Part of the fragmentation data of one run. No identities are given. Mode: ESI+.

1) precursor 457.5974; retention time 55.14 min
417.221: 34
411.203: 38
399.336: 31
397.202: 54
390.117: 36
369.203: 146
343.176: 73
315.062: 51
313.127: 999
305.211: 31
261.219: 22
261.053: 317

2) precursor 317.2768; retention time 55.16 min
271.060: 864
261.271: 422
257.116: 954
248.898: 495
243.086: 999
220.116: 353

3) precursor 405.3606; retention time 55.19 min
403.211: 52
387.290: 101
369.273: 102
359.334: 72
344.961: 102
336.117: 55
335.417: 116
335.192: 999
321.960: 52
321.186: 473
320.179: 47
318.180: 137
307.118: 47
294.086: 76
293.175: 414
277.201: 79
272.117: 65
270.189: 141
268.836: 59
237.086: 109
236.179: 57
210.084: 43

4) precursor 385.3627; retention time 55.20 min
367.149: 336
349.174: 635
342.337: 406
340.305: 966
339.317: 282
339.124: 321
329.179: 542
327.177: 76
317.117: 806
313.142: 37
301.116: 254
299.085: 133
283.205: 44
281.133: 999
270.866: 395
259.208: 112
249.211: 157
216.897: 199

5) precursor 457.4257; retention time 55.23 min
440.210: 42
429.305: 35
413.337: 57
411.233: 140
398.149: 59
397.274: 30
390.898: 50
375.117: 101
370.230: 68
369.221: 224
365.305: 83
343.388: 33
343.260: 80
314.053: 123
313.144: 999
289.117: 34
285.023: 53
279.074: 96
275.078: 32
261.023: 351
215.148: 55
214.023: 41

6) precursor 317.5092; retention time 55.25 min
302.303: 212
301.085: 258
299.148: 304
293.867: 488
275.020: 104
271.055: 999
248.179: 253
209.892: 88

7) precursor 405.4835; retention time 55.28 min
388.305: 344
367.151: 429
360.368: 252
359.312: 223
359.087: 224
337.836: 159
337.052: 53
336.118: 64
335.193: 999
331.242: 200
321.148: 251
317.176: 60
294.117: 335
293.255: 845
293.031: 448
268.836: 206
248.117: 358
246.992: 381
235.085: 136
210.992: 229
205.207: 53

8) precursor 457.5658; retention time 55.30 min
441.298: 58
438.368: 31
421.180: 49
420.253: 71
416.242: 37
413.399: 48
412.055: 40
411.378: 24
411.149: 34
389.273: 24
382.086: 31
375.023: 28
370.248: 53
369.219: 312
367.284: 48
364.305: 32
343.238: 45
332.242: 25
314.124: 188
313.123: 999
275.196: 37
261.112: 354

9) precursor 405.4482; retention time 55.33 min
390.398: 246
377.461: 341
369.309: 51
361.149: 243
360.368: 75
359.203: 247
337.085: 76
336.149: 290
335.194: 999
321.204: 713
306.271: 28
305.175: 36
293.088: 792
277.117: 196
271.086: 182
269.145: 57
268.895: 360
266.867: 100
249.148: 218
235.055: 105
220.892: 28
209.054: 96

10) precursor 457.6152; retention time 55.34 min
440.180: 30
439.466: 42
439.190: 53
419.273: 33
411.227: 106
389.131: 42
370.190: 28
369.218: 388
314.143: 80
313.147: 999
275.172: 30
263.117: 29
261.062: 238
252.148: 25

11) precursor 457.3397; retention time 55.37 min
440.268: 74
429.464: 57
429.211: 25
420.243: 72
412.212: 55
411.371: 166
410.399: 50
393.179: 43
387.286: 25
387.092: 33
370.297: 124
369.221: 637
358.211: 32
343.168: 133
322.016: 32
320.242: 46
314.195: 118
313.144: 999
292.274: 26
275.163: 49
261.067: 465
256.180: 140

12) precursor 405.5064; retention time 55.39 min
387.210: 55
374.432: 161
369.164: 187
360.136: 71
359.146: 267
346.992: 78
337.023: 69
335.171: 999
321.180: 183
315.242: 127
310.210: 126
294.180: 83
293.318: 70
293.139: 770
291.078: 96
281.117: 50
268.918: 97
265.055: 89
257.117: 117
238.085: 66
220.180: 95
216.087: 69

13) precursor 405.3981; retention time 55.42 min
388.304: 65
387.367: 236
385.179: 88
367.117: 140
361.334: 77
360.148: 95
359.120: 214
337.059: 64
336.148: 139
335.170: 999
332.086: 179
327.181: 232
323.273: 171
321.103: 187
320.086: 98
305.211: 189
302.181: 64
293.190: 276
277.185: 322
273.054: 112
237.054: 46
223.086: 111

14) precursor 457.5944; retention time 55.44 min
441.305: 32
419.274: 33
417.148: 37
411.219: 91
389.225: 36
383.151: 100
374.336: 28
373.069: 29
370.190: 47
369.217: 440
364.211: 34
358.195: 26
348.181: 29
343.186: 108
329.180: 36
326.305: 34
314.148: 142
313.131: 999
262.096: 63
261.080: 321
248.086: 41
217.008: 31

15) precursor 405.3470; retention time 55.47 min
387.209: 98
369.186: 93
361.273: 177
360.336: 145
359.177: 112
358.936: 199
358.273: 89
347.179: 125
335.239: 447
332.273: 105
329.148: 148
322.242: 92
321.128: 417
317.148: 144
294.992: 135
293.126: 999
291.121: 82
287.148: 73
277.085: 114
268.929: 93
258.148: 101
232.992: 104

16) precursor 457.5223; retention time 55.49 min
455.434: 33
453.837: 27
441.214: 62
439.117: 26
429.211: 67
411.259: 44
388.055: 24
370.242: 43
369.222: 321
366.242: 27
359.211: 24
350.086: 41
343.261: 105
327.025: 91
314.081: 81
313.122: 999
301.335: 42
265.993: 67
262.235: 24
262.015: 81
261.052: 304
244.961: 31

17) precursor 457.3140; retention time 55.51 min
425.273: 31
412.931: 42
411.388: 89
400.367: 32
397.273: 45
389.242: 64
388.242: 69
387.095: 44
370.322: 31
369.217: 399
344.179: 76
343.253: 52
326.148: 30
320.962: 84
314.180: 46
313.154: 999
302.273: 52
262.148: 34
261.092: 591
259.148: 40
219.145: 32
208.023: 31

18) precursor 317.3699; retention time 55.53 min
287.086: 999
271.083: 92

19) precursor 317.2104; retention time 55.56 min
271.991: 363
249.055: 999

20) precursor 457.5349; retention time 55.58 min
440.322: 59
439.256: 56
422.742: 81
421.162: 32
411.243: 100
402.403: 32
389.233: 39
389.105: 127
371.090: 38
370.176: 89
369.172: 363
368.211: 30
351.118: 45
343.164: 151
332.305: 57
327.211: 43
314.171: 93
313.133: 999
261.107: 331
258.117: 42
217.095: 31
207.117: 33

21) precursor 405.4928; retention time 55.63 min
387.260: 237
385.211: 145
376.273: 95
369.217: 77
367.149: 65
362.180: 59
359.184: 165
336.117: 69
335.193: 666
325.086: 92
322.179: 127
321.096: 184
318.086: 59
298.898: 135
295.005: 121
294.099: 117
293.086: 999
277.170: 92
273.134: 160
265.023: 140
235.051: 109
223.068: 100

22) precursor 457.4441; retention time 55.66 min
441.204: 37
439.290: 51
419.253: 48
415.153: 79
414.054: 38
411.282: 144
400.290: 70
389.358: 45
371.173: 37
370.266: 38
369.186: 393
357.273: 37
343.145: 65
315.212: 63
314.154: 68
313.100: 999
289.148: 49
288.023: 37
275.039: 74
261.100: 340
243.148: 37
217.101: 53

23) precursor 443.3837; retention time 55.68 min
427.399: 81
424.336: 69
416.218: 122
415.251: 78
412.211: 52
407.157: 67
405.331: 113
398.222: 58
397.241: 93
397.001: 103
383.190: 111
382.398: 51
361.180: 90
360.431: 58
344.180: 146
332.035: 100
301.148: 59
276.118: 129
274.962: 112
261.053: 999
257.180: 76
235.148: 51

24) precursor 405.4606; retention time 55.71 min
388.210: 64
387.434: 56
362.272: 58
360.387: 240
360.154: 141
359.103: 491
345.211: 85
341.055: 100
337.062: 100
335.256: 999
334.273: 77
331.179: 145
321.133: 284
305.117: 105
295.117: 74
293.124: 268
287.117: 97
271.055: 57
269.140: 83
268.899: 312
213.117: 165
206.135: 143

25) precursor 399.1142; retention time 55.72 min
370.118: 216
369.145: 534
368.221: 122
357.086: 105
329.180: 104
315.142: 106
314.079: 999
313.085: 100
299.122: 566
297.110: 210
296.069: 933
271.280: 94
269.025: 223
268.067: 804
267.076: 372
249.987: 98
241.115: 162
240.090: 369
234.992: 101
231.068: 137
227.148: 90
216.971: 154

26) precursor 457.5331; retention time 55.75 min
421.086: 23
419.273: 31
412.243: 26
411.273: 66
389.929: 34
389.261: 72
372.304: 67
370.225: 111
369.159: 483
346.211: 22
344.183: 35
343.214: 75
341.180: 54
337.242: 41
327.305: 55
314.220: 35
314.080: 137
313.157: 999
295.117: 31
275.083: 107
261.052: 299
229.086: 57

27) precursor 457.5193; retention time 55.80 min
441.087: 38
420.118: 82
411.171: 91
401.149: 52
397.117: 26
390.086: 31
389.086: 31
369.187: 470
363.336: 38
346.210: 42
343.198: 48
328.148: 52
327.242: 31
314.091: 102
313.107: 999
290.180: 62
275.012: 97
262.060: 36
261.065: 321
249.176: 32
241.024: 31
213.934: 42

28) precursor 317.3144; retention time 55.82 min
303.177: 356
299.242: 614
271.085: 999

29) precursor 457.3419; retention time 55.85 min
419.398: 51
412.336: 33
411.274: 36
399.348: 35
389.083: 46
381.398: 40
373.116: 43
371.242: 49
370.235: 75
369.210: 259
367.055: 82
363.304: 30
343.148: 120
314.126: 89
313.133: 999
302.117: 28
274.992: 35
262.173: 65
261.996: 70
261.103: 238
260.117: 32
236.992: 32

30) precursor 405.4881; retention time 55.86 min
388.242: 119
378.336: 132
372.208: 56
360.445: 90
360.211: 192
359.051: 139
342.335: 88
338.023: 198
337.210: 57
336.267: 61
336.182: 534
335.187: 999
334.243: 86
329.117: 263
321.057: 109
295.241: 47
293.160: 920
289.179: 160
277.115: 40
261.086: 93
250.242: 312
212.023: 150

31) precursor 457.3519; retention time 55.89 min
439.280: 51
421.335: 54
412.256: 40
400.304: 35
399.336: 89
373.023: 90
371.978: 53
370.213: 36
369.450: 101
369.185: 423
363.117: 49
327.244: 68
314.134: 230
313.187: 999
299.961: 50
289.054: 63
275.095: 81
264.148: 82
262.148: 62
261.157: 312
255.086: 48
227.070: 112

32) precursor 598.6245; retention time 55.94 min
595.431: 338
594.931: 149
588.431: 252
579.431: 160
576.461: 232
570.428: 143
552.367: 452
542.867: 700
531.228: 999
511.387: 231
505.336: 285
496.808: 238
461.493: 95
447.242: 280
410.398: 264
408.276: 336
403.248: 142
373.242: 233
359.185: 372
343.211: 290
331.148: 303
255.117: 347

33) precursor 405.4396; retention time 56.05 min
387.212: 35
359.102: 152
348.210: 144
345.085: 57
336.211: 93
335.173: 909
334.251: 120
321.115: 105
315.117: 136
298.336: 193
294.179: 112
293.238: 239
293.077: 999
278.210: 138
277.117: 243
236.148: 71
229.023: 219

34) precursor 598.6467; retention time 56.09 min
596.474: 440
595.925: 735
595.425: 999
592.711: 254
588.453: 623
587.929: 213
587.469: 413
579.404: 231
573.368: 214
565.399: 187
563.316: 174
562.397: 366
554.524: 192
531.282: 300
522.242: 212
489.430: 167
461.768: 292
461.262: 397
341.367: 220
336.288: 358
305.117: 166
254.071: 333

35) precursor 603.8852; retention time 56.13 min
583.377: 240
582.865: 536
582.419: 999

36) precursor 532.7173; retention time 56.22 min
365.239: 220
364.236: 999

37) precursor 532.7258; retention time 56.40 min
365.235: 252
364.228: 999

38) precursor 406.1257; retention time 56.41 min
383.865: 48
359.235: 22
350.242: 53
345.148: 229
337.146: 73
335.246: 318
322.148: 86
321.235: 25
321.018: 102
307.242: 245
294.211: 279
293.143: 999
280.989: 59
279.052: 36
270.968: 268
215.211: 264

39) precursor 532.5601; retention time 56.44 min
365.270: 228
364.409: 52
364.215: 999

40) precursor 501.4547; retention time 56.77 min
483.168: 225
467.305: 157
457.117: 158
455.342: 309
443.402: 83
442.317: 111
422.430: 112
376.266: 266
375.227: 999
345.149: 109
317.211: 99
305.138: 959
291.180: 110
289.034: 139
281.992: 185
280.929: 113
276.107: 90
275.188: 238
249.898: 107
249.069: 946
233.116: 76
203.992: 67

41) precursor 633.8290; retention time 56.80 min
547.424: 66
508.334: 168
507.326: 999
477.313: 28
435.194: 26
421.179: 100
408.115: 24
407.178: 20
382.130: 29
381.173: 351
348.125: 25
287.128: 85
259.081: 46
243.125: 140
215.065: 31

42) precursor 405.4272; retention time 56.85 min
387.305: 593
369.242: 450
361.242: 292
359.205: 672
335.992: 332
335.240: 815
331.021: 176
321.212: 999
294.274: 573
293.104: 868
277.116: 259
270.271: 161

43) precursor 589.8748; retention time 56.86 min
464.331: 160
463.302: 999
433.266: 24
391.127: 33
377.183: 45
363.134: 22
337.140: 306
243.118: 30
215.004: 43

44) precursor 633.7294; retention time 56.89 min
611.408: 21
610.854: 24
598.884: 24
590.399: 25
548.348: 27
547.371: 50
508.374: 166
507.333: 999
463.324: 28
449.223: 54
435.292: 20
421.219: 49
407.150: 24
382.150: 62
381.195: 307
287.088: 66
259.080: 40
243.075: 170
227.133: 30
214.988: 29

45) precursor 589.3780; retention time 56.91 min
464.286: 116
463.274: 999
433.255: 35
405.292: 22
393.196: 22
391.182: 47
377.195: 89
363.210: 31
337.124: 348
243.117: 22
215.027: 36

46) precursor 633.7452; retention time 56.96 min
599.865: 28
547.344: 50
508.317: 139
507.356: 999
477.334: 27
463.351: 22
449.377: 30
435.211: 47
421.232: 67
382.202: 35
381.197: 341
287.105: 38
259.092: 52
243.064: 150
227.106: 27
215.066: 31

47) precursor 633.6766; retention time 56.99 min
611.112: 49
547.359: 41
508.336: 204
507.342: 999
435.250: 61
421.204: 51
407.196: 41
382.169: 40
381.172: 245
361.233: 25
303.115: 20
287.130: 106
260.867: 25
259.134: 44
243.045: 127
215.042: 23

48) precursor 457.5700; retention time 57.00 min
441.273: 79
429.304: 24
420.993: 60
401.305: 64
399.367: 35
398.303: 36
389.867: 51
389.130: 235
387.211: 38
369.228: 357
343.284: 153
321.023: 55
313.163: 999
295.180: 23
276.930: 82
261.930: 36
261.117: 79
237.961: 78

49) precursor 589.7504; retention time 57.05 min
464.294: 203
463.289: 999
405.311: 29
391.184: 45
377.217: 48
338.180: 63
337.147: 339
243.087: 55
215.059: 48

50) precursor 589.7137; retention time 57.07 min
464.317: 212
463.297: 999
433.226: 21
419.259: 23
405.257: 46
391.211: 25
377.207: 101
363.167: 61
337.134: 249
243.117: 29
215.041: 41

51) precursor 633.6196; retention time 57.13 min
611.837: 22
611.407: 36
547.344: 53
508.348: 109
507.325: 999
477.319: 31
449.181: 35
435.239: 28
422.149: 26
421.211: 73
407.178: 51
382.140: 51
381.178: 522
363.148: 35
334.087: 21
287.138: 54
271.197: 36
260.092: 49
259.108: 75
243.090: 193
227.029: 54
215.045: 38

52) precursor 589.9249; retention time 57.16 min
464.296: 239
463.304: 999
405.262: 21
392.218: 26
378.180: 35
377.142: 83
363.163: 41
338.091: 40
337.140: 330
243.078: 26
215.067: 42

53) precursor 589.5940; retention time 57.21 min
464.308: 127
463.304: 999
433.269: 22
419.218: 22
405.225: 32
391.242: 26
378.173: 24
377.156: 114
364.159: 26
363.150: 43
338.168: 47
337.164: 341
243.068: 38
215.043: 76

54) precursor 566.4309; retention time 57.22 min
549.273: 126
548.454: 615
532.399: 221
523.340: 320
511.428: 126
509.336: 432
507.258: 324
481.289: 999
463.242: 181
456.334: 86
441.180: 561
431.245: 149
430.839: 759
416.180: 360
385.363: 114
362.870: 787
325.180: 344
301.148: 132
262.148: 147
227.100: 160
226.961: 495
210.023: 796

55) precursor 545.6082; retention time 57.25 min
420.465: 24
420.241: 223
419.251: 999
375.259: 23
361.145: 22
349.228: 54
347.120: 47
334.164: 37
333.139: 104
320.168: 31
319.177: 70
294.113: 58
293.096: 335

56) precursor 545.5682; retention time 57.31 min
459.286: 25
420.262: 195
419.254: 999
375.228: 26
349.191: 31
347.121: 68
334.133: 41
333.156: 36
319.171: 50
294.138: 29
293.108: 332

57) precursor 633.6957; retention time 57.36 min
611.875: 29
611.374: 26
548.376: 29
547.354: 132
534.367: 26
508.329: 158
507.301: 999
435.201: 25
421.228: 118
381.205: 231
363.120: 21
317.152: 28
287.166: 65
259.060: 79
244.080: 23
243.111: 141
215.030: 33

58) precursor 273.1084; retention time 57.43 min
254.209: 999

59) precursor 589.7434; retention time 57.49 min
464.300: 172
463.299: 999
419.232: 29
405.190: 34
393.238: 20
392.280: 20
391.168: 51
378.189: 43
377.180: 99
363.071: 29
338.149: 33
337.168: 286
243.046: 30
215.088: 58

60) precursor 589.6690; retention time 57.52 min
503.344: 50
464.312: 189
463.299: 999
405.233: 47
391.151: 30
378.141: 42
377.138: 150
363.154: 25
337.090: 293
273.128: 21
243.068: 28
215.062: 77

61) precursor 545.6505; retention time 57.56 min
503.400: 22
420.259: 295
419.244: 999
405.212: 24
389.158: 25
375.209: 53
361.190: 44
349.180: 31
348.039: 25
347.104: 49
333.138: 106
319.168: 27
294.104: 65
293.131: 248

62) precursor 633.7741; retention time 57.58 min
611.415: 84
561.382: 30
548.348: 57
547.346: 160
508.349: 134
507.311: 999
493.197: 28
463.231: 41
449.281: 25
437.334: 38
435.243: 30
422.283: 30
421.226: 145
407.208: 23
382.243: 103
381.183: 289
345.086: 26
287.116: 52
259.075: 73
243.066: 164
227.261: 40
215.075: 23

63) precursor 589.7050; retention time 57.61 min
503.305: 33
464.240: 136
463.276: 999
419.209: 27
405.278: 22
391.146: 52
378.185: 29
377.157: 73
337.150: 279
215.052: 71

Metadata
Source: Salinispora
MS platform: amaZon X
Preparation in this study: Crude extracts of Salinispora cultures analysed by LC-MS/MS in positive mode on an amaZon X ion-trap instrument.
Run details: material: crude extract of culture; method: positive mode, amaZon X ion trap
Dataset: Salinispora species from Brazil
